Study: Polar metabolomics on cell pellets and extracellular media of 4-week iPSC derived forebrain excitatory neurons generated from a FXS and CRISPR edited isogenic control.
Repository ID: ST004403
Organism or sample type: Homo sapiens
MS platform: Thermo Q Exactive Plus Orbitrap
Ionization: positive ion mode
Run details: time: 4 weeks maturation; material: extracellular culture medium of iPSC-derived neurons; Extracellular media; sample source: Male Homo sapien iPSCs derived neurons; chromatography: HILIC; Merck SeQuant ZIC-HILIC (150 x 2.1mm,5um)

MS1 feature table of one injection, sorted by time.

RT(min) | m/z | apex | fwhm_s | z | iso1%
12.56 | 162.097 | 5.4e4 | 14 | - | -
12.56 | 206.190 | 4.4e4 | 39 | - | -
12.56 | 340.190 | 3.8e4 | 9 | - | -
12.56 | 175.115 | 3.6e4 | 10 | - | -
12.58 | 70.066 | 4.2e5 | 6 | - | -
12.58 | 365.105 | 2.4e5 | 60 | - | -
12.58 | 210.109 | 2.1e5 | 26 | - | -
12.58 | 147.119 | 2.1e5 | 17 | - | -
12.58 | 147.118 | 1.7e5 | 17 | - | -
12.58 | 260.072 | 1.4e5 | 25 | - | -
12.58 | 207.051 | 1.3e5 | 22 | - | -
12.58 | 147.105 | 8.3e4 | 22 | - | -
12.58 | 293.219 | 6.6e4 | 13 | - | -
12.58 | 164.107 | 4.8e4 | 59 | - | -
12.61 | 209.075 | 2.5e5 | 32 | - | -
12.61 | 582.273 | 1.8e5 | 29 | 1 | 29
12.61 | 226.086 | 1.1e5 | 22 | - | -
12.61 | 267.113 | 9.7e4 | 23 | - | -
12.61 | 130.106 | 9.6e4 | 28 | - | -
12.61 | 331.165 | 8.3e4 | 14 | - | -
12.61 | 389.013 | 6.2e4 | 20 | - | -
12.61 | 225.052 | 5.8e4 | 30 | - | -
12.61 | 123.081 | 5.3e4 | 16 | - | -
12.61 | 147.122 | 4.9e4 | 13 | - | -
12.61 | 200.201 | 4.7e4 | 16 | - | -
12.63 | 399.157 | 9.1e4 | 22 | - | -
12.63 | 360.168 | 6.5e4 | 17 | - | -
12.63 | 326.280 | 5.4e4 | 35 | - | -
12.63 | 111.044 | 5.0e4 | 12 | - | -
12.63 | 94.046 | 4.8e4 | 9 | - | -
12.63 | 215.095 | 4.7e4 | 17 | - | -
12.65 | 231.069 | 3.1e5 | 33 | - | -
12.65 | 266.079 | 9.4e4 | 33 | - | -
12.65 | 188.128 | 6.9e4 | 161 | - | -
12.65 | 284.206 | 4.7e4 | 19 | - | -
12.65 | 147.100 | 4.6e4 | 17 | - | -
12.65 | 465.128 | 4.3e4 | 16 | - | -
12.65 | 107.071 | 4.3e4 | 7 | - | -
12.65 | 97.065 | 4.0e4 | 15 | - | -
12.68 | 289.041 | 7.1e4 | 32 | - | -
